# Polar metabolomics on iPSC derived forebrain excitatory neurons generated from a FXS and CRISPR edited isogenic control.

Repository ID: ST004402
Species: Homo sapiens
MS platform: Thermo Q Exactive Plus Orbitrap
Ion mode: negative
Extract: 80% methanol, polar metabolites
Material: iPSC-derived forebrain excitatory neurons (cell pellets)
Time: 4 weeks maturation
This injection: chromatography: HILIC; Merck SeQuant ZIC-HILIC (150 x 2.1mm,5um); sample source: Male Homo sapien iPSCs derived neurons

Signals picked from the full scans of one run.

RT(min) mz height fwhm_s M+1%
9.05 207.955 4.1e4 12 -
9.07 122.984 1.8e5 17 -
9.07 337.078 9.3e4 13 -
9.07 133.026 6.4e4 12 -
9.07 94.003 5.7e4 10 -
9.07 94.037 4.0e4 49 -
9.07 172.009 4.0e4 14 -
9.07 520.145 3.7e4 12 -
9.09 154.011 1.9e5 16 -
9.12 171.006 1.6e5 12 -
9.12 187.987 4.7e4 10 -
9.12 334.126 3.9e4 16 -
9.14 185.154 3.7e4 27 -
9.14 194.004 3.6e4 16 -
9.14 119.034 3.5e4 22 -
9.17 89.013 1.0e5 12 -
9.17 80.973 4.9e4 13 -
9.17 278.116 3.2e4 4 -
9.19 152.926 3.5e4 14 -
9.19 106.980 3.2e4 13 -
9.21 95.979 1.4e5 113 -
9.21 74.992 1.1e5 14 -
9.21 94.003 1.0e5 9 -
9.21 152.001 6.2e4 28 -
9.21 107.037 5.5e4 6 -
9.21 195.050 5.5e4 27 -
9.21 176.057 5.2e4 42 -
9.21 104.024 5.0e4 10 -
9.21 140.045 4.7e4 26 -
9.21 218.068 4.4e4 10 -
9.21 170.081 3.2e4 41 -
9.22 426.023 4.7e4 14 13
9.24 169.097 2.1e5 28 -
9.24 213.089 1.5e5 12 -
9.24 190.073 1.2e5 13 -
9.24 96.976 8.8e4 111 -
9.24 174.078 8.4e4 12 -
9.24 428.027 8.1e4 10 12
9.24 199.062 7.7e4 12 -
9.24 135.067 7.0e4 38 -
9.24 103.039 6.8e4 13 -
9.24 158.071 6.0e4 17 -
9.24 205.073 5.9e4 10 -
9.24 162.030 5.8e4 12 -
9.24 177.040 5.6e4 49 -
9.24 165.091 5.4e4 43 -
9.24 170.046 5.4e4 12 -
9.24 185.046 5.3e4 13 -
9.24 176.082 5.2e4 38 -
9.24 135.019 5.2e4 26 -
9.24 232.083 4.9e4 13 -
9.24 217.073 4.9e4 20 -
9.24 182.046 4.8e4 25 -
9.24 145.061 4.6e4 25 -
9.24 201.089 4.4e4 12 -
9.24 172.051 4.3e4 10 -
9.24 167.057 4.1e4 44 -
9.24 158.054 3.7e4 10 -
9.24 187.073 3.6e4 10 -
9.24 212.057 3.6e4 20 -
9.24 102.018 3.5e4 48 -
9.24 219.088 3.5e4 25 -
9.24 246.100 3.3e4 12 -
9.24 429.058 3.3e4 13 13
9.24 144.019 3.3e4 9 -
9.24 295.087 6.1e4 10 23
9.26 210.028 9.5e4 10 -
9.26 487.101 9.4e4 10 -
9.26 174.066 7.5e4 13 -
9.26 158.035 7.1e4 25 -
9.26 188.093 5.1e4 10 -
9.26 143.035 5.1e4 13 -
9.26 115.029 4.6e4 6 -
9.26 180.077 3.3e4 12 -
9.26 281.151 3.2e4 38 -
9.27 232.010 3.3e4 12 -
9.29 135.030 9.9e4 12 -
9.29 165.077 7.7e4 12 -
9.29 93.045 6.9e4 19 -
9.29 135.970 4.9e4 189 -
9.29 110.071 4.0e4 16 -
9.29 218.104 3.7e4 10 -
9.29 227.104 3.6e4 9 -
9.29 79.029 3.2e4 7 -
9.31 99.007 5.7e4 51 -
9.31 132.867 4.3e4 43 -
9.31 628.057 3.6e4 15 18
9.31 239.040 3.3e4 13 -
9.31 240.871 3.3e4 17 -
9.31 167.107 3.2e4 35 -
9.34 140.965 3.3e4 19 -
9.34 203.067 3.1e4 12 -
9.34 139.006 3.1e4 17 -
9.36 116.927 1.4e5 25 -
9.36 112.050 9.3e4 25 -
9.36 168.990 6.6e4 12 -
9.36 228.932 4.9e4 13 -
9.36 211.097 4.7e4 28 -
9.36 613.141 3.2e4 13 31
9.38 154.946 1.6e5 17 -
9.38 194.905 7.4e4 22 -
9.38 221.154 4.8e4 28 -
9.38 90.932 4.6e4 31 -
9.41 180.957 5.5e4 19 -
9.41 208.934 3.9e4 13 -
9.41 148.961 3.4e4 16 -
9.41 140.977 3.3e4 6 -
9.43 81.044 2.0e5 4 -
9.43 74.992 1.2e5 20 -
9.43 162.959 9.0e4 19 -
9.43 173.008 5.9e4 15 -
9.43 173.957 4.7e4 19 -
9.43 232.924 4.2e4 16 -
9.43 187.073 3.7e4 7 -
9.43 122.966 3.5e4 20 -
9.46 156.942 8.1e4 20 -
9.46 98.035 4.9e4 29 -
9.46 222.915 4.2e4 12 -
9.46 165.040 4.1e4 49 -
9.46 189.041 3.2e4 23 -
9.48 111.008 4.7e4 29 -
9.48 141.066 3.5e4 20 -
9.48 115.014 3.3e4 6 -
9.51 278.013 1.0e5 8 4
9.51 193.024 6.3e4 16 -
9.51 190.062 3.9e4 25 -
9.51 239.016 3.1e4 12 -
9.53 75.007 2.1e5 19 -
9.53 71.012 9.3e4 12 -
9.53 145.013 8.6e4 13 -
9.53 201.986 5.2e4 9 -
9.53 172.051 4.0e4 12 -
9.55 161.993 6.0e4 10 -
9.55 229.084 5.6e4 24 26
9.55 257.976 4.3e4 6 -
9.55 321.094 3.7e4 16 -
9.55 519.039 3.7e4 7 -
9.55 180.077 3.5e4 13 -
9.58 356.037 2.1e5 8 10
9.58 217.989 8.3e4 9 -
9.58 297.009 6.8e4 8 -
9.58 180.004 3.2e4 7 -
9.58 444.032 7.0e4 7 8
9.58 466.014 4.4e4 6 -
9.58 351.100 3.3e4 9 -
9.60 75.007 2.2e5 61 -
9.60 72.992 2.2e5 19 -
9.60 157.013 1.3e5 16 -
9.60 95.013 5.2e4 20 -
9.60 340.998 3.9e4 7 -
9.61 334.055 3.8e4 7 -
9.63 163.024 1.9e5 22 -
9.63 71.012 1.2e5 23 -
9.63 159.030 7.8e4 19 -
9.63 148.062 7.1e4 12 -
9.63 143.035 5.8e4 10 -
9.63 217.072 4.9e4 9 -
9.63 137.046 4.8e4 10 -
9.63 83.012 3.6e4 23 -
9.63 117.045 3.4e4 6 -
9.63 266.088 3.2e4 10 -
9.63 400.990 7.3e4 6 -
9.63 422.972 3.2e4 7 -
9.65 259.971 1.9e5 6 -
9.65 312.995 5.9e4 7 -
9.65 297.956 4.2e4 5 -
9.65 144.019 3.8e4 9 -
9.66 411.024 9.6e4 6 15
9.66 332.969 3.8e4 5 -
9.66 379.930 3.3e4 7 -
9.68 259.013 1.7e5 13 3
9.68 314.958 1.2e5 5 -
9.68 229.012 1.1e5 9 -
9.68 357.948 1.0e5 8 -
9.68 167.001 7.0e4 9 -
9.68 194.996 6.1e4 7 -
9.68 261.029 5.4e4 13 -
9.68 172.070 3.6e4 9 -
9.68 108.032 3.3e4 28 -
9.68 421.066 1.5e5 8 13
9.70 96.959 1.4e5 6 -
9.70 298.998 1.3e5 6 5
9.70 117.018 1.2e5 33 -
9.70 166.061 1.1e5 12 -
9.70 219.978 1.0e5 15 -
9.70 134.071 9.8e4 20 -
9.70 94.003 9.8e4 15 -
9.70 139.050 8.2e4 38 -
9.70 158.035 7.9e4 10 -
9.70 226.073 7.7e4 6 -
9.70 211.073 7.6e4 39 -
9.70 169.051 7.4e4 48 -
9.70 176.046 6.4e4 12 -
9.70 104.024 6.1e4 7 -
9.70 182.046 5.7e4 10 -
9.70 203.057 5.5e4 25 -
9.70 335.966 5.5e4 5 -
9.70 151.061 5.2e4 25 -
9.70 185.046 5.1e4 10 -
9.70 218.068 5.0e4 10 -
9.70 230.068 4.7e4 7 -
9.70 162.030 4.2e4 9 -
9.70 149.035 4.1e4 19 -
9.70 197.083 4.1e4 9 -
9.70 455.912 3.8e4 8 13
9.70 122.071 3.8e4 10 -
9.70 239.068 3.5e4 6 -
9.70 93.045 3.4e4 9 -
9.70 151.075 3.1e4 33 -
9.70 672.939 3.4e4 10 -
9.72 433.943 5.2e4 12 -
9.72 188.093 4.4e4 23 -
9.72 122.975 4.3e4 10 -
9.72 158.126 4.1e4 54 -
9.72 119.034 4.0e4 15 -
9.72 260.026 3.3e4 7 -
9.72 135.038 3.3e4 7 -
9.72 426.023 3.2e4 13 -
9.75 117.074 5.3e4 12 -
9.75 555.865 3.2e4 15 -
9.77 457.889 6.8e4 11 18
9.77 531.920 4.7e4 15 -
9.77 116.006 4.4e4 13 -
9.77 135.049 3.2e4 6 -
9.78 357.000 6.1e4 12 -
9.80 178.939 2.1e5 22 -
9.80 80.962 1.5e5 20 -
9.80 118.950 9.4e4 33 -
9.80 189.003 7.9e4 15 -
9.80 136.961 6.0e4 15 -
9.80 144.066 4.8e4 7 -
9.80 123.030 4.3e4 9 -
9.80 221.060 3.6e4 10 -
9.80 133.991 3.2e4 9 -
9.80 308.057 6.0e4 79 -
9.82 182.996 2.2e5 16 -
9.82 137.939 1.4e5 33 -
9.82 176.926 1.1e5 10 -
9.82 488.878 1.1e5 20 -
9.82 230.104 7.0e4 3 -
9.82 76.003 5.1e4 15 -
9.82 213.186 4.2e4 7 -
9.82 83.012 4.1e4 17 -
9.82 416.842 3.7e4 19 -
9.82 231.100 3.2e4 7 -
9.82 229.073 3.2e4 4 -
9.82 298.859 3.2e4 20 -
9.84 87.007 1.6e5 80 -
9.84 176.943 9.2e4 12 -
9.84 586.855 4.7e4 12 -
9.84 177.939 4.7e4 7 -
9.84 180.033 4.0e4 6 -
9.84 514.825 3.9e4 16 -
9.84 108.032 3.7e4 12 -
9.84 513.823 3.5e4 20 -
9.84 188.093 3.5e4 6 -
9.84 212.057 3.3e4 10 -
9.84 220.084 3.3e4 7 -
9.84 86.939 3.1e4 7 -
9.87 436.828 9.7e4 36 -
9.87 119.060 9.6e4 38 -
9.87 316.869 9.4e4 17 -
9.87 176.927 9.4e4 15 -
9.87 203.093 9.3e4 7 -
9.87 200.094 9.3e4 7 -
9.87 178.061 8.9e4 13 -
9.87 142.040 7.8e4 13 -
9.87 243.100 7.8e4 5 5
9.87 317.058 6.1e4 10 10
9.87 78.980 5.4e4 16 -
9.87 170.046 5.1e4 12 -
9.87 168.990 4.6e4 13 -
9.87 195.950 4.3e4 16 -
9.87 398.886 4.3e4 19 -
9.87 104.024 4.1e4 7 -
9.87 115.029 4.0e4 9 -
9.87 98.035 3.8e4 15 -
9.87 197.083 3.7e4 6 -
9.87 162.030 3.6e4 12 -
9.87 200.173 3.4e4 10 -
9.87 280.068 6.8e4 13 -
9.89 78.960 1.2e5 9 -
9.89 188.057 1.1e5 52 -
9.89 96.937 1.0e5 15 -
9.89 203.057 5.9e4 9 -
9.89 172.051 4.5e4 12 -
9.89 149.054 3.9e4 25 -
9.89 158.054 3.6e4 22 -
9.89 197.057 3.3e4 6 -
9.92 225.061 7.0e4 13 -
9.92 125.023 6.8e4 16 -
9.92 200.986 3.8e4 6 -
9.92 294.928 4.2e4 22 -
9.94 165.018 8.9e4 17 -
9.94 610.800 8.4e4 22 -
9.94 139.006 7.4e4 23 -
9.94 96.977 5.0e4 12 -
9.94 144.066 3.4e4 64 -
9.94 416.851 3.2e4 19 -
9.97 445.053 1.9e5 10 14
9.99 194.938 7.3e4 17 -
9.99 94.971 4.2e4 13 -
9.99 510.861 3.9e4 30 -
9.99 412.883 1.9e5 40 -
10.01 412.870 1.3e5 56 20
10.01 289.033 5.3e4 13 -
10.01 250.057 4.4e4 13 -
10.01 117.074 4.0e4 34 -
10.02 312.172 3.5e4 42 -
10.04 96.972 1.5e5 25 -
10.04 74.992 7.0e4 26 -
10.04 534.805 5.5e4 35 8
10.06 132.019 6.3e4 13 -
10.06 143.035 5.9e4 12 -
10.06 423.162 5.7e4 39 -
10.06 176.082 5.2e4 12 -
10.06 103.998 4.9e4 58 -
10.06 104.024 4.2e4 15 -
10.06 111.008 3.3e4 22 -
10.09 162.030 4.6e4 7 -
10.09 158.054 4.0e4 12 -
10.09 118.003 3.7e4 12 -
10.09 96.976 3.7e4 9 -
10.09 201.089 3.3e4 10 -
10.09 165.040 3.2e4 9 -
10.09 259.013 5.5e4 14 -
10.11 91.021 1.1e5 143 -
10.11 339.200 8.4e4 42 -
10.11 134.071 7.6e4 12 -
10.11 297.153 6.0e4 35 -
10.11 207.014 4.7e4 15 -
10.12 505.989 1.0e5 22 18
10.14 74.992 8.2e4 12 -
10.14 258.978 6.1e4 10 -
10.14 184.001 6.1e4 13 -
10.14 526.824 5.8e4 32 -
10.14 428.847 5.6e4 60 -
10.14 356.955 5.2e4 12 -
10.14 402.995 1.5e5 12 10
10.14 422.069 4.7e4 13 13
10.16 225.089 1.3e5 10 -
10.16 117.020 1.2e5 13 -
10.16 228.089 1.1e5 10 -
10.16 241.084 8.5e4 3 -
10.16 199.073 6.1e4 15 -
10.16 177.041 5.5e4 13 -
10.16 115.029 5.5e4 7 -
10.16 203.057 5.2e4 10 -
10.16 212.057 4.3e4 10 -
10.16 137.046 3.8e4 16 -
10.16 151.075 3.7e4 13 -
10.16 227.068 3.6e4 4 -
10.16 190.061 3.5e4 10 -
10.16 187.073 3.4e4 10 -
10.16 189.041 3.3e4 15 -
10.18 96.972 1.2e5 20 -
10.18 152.001 9.3e4 64 -
10.18 265.148 6.8e4 51 -
10.18 197.894 5.2e4 53 -
10.18 437.177 4.6e4 35 -
10.21 311.169 1.6e5 45 -
10.21 178.883 1.3e5 51 -
10.21 192.066 4.9e4 64 -
10.21 124.006 4.6e4 12 -
10.21 326.188 3.9e4 44 -
10.21 189.051 3.9e4 12 -
10.23 117.055 3.4e4 19 -
10.24 325.184 1.3e5 45 -
10.24 396.054 7.5e4 10 21
10.24 409.146 5.8e4 33 -
10.26 139.006 8.4e4 23 -
10.26 96.966 6.3e4 7 -
10.28 96.965 8.3e4 18 -
10.28 365.086 3.7e4 12 -
10.31 184.985 1.5e5 26 -
10.31 532.843 5.1e4 54 -
10.31 338.989 4.0e4 12 -
10.31 179.019 3.2e4 7 -
10.33 241.012 1.3e5 12 5
10.33 117.019 1.0e5 10 -
10.33 434.864 9.8e4 62 -
10.33 134.071 7.4e4 15 -
10.33 240.089 6.7e4 3 -
10.33 188.093 6.6e4 7 -
10.33 230.105 6.4e4 3 -
10.33 242.105 6.0e4 6 -
10.33 215.093 6.0e4 6 -
10.33 199.073 5.9e4 9 -
10.33 218.104 5.0e4 9 -
10.33 118.003 4.5e4 12 -
10.33 172.070 4.3e4 12 -
10.33 158.054 4.0e4 9 -
10.33 195.991 3.8e4 15 -
10.33 119.043 3.5e4 9 -
10.33 215.068 3.4e4 6 -
10.33 258.100 3.3e4 9 -
10.33 197.083 3.2e4 9 -
10.35 96.008 1.3e5 9 -
10.35 259.023 1.3e5 13 5
10.35 142.040 6.1e4 9 -
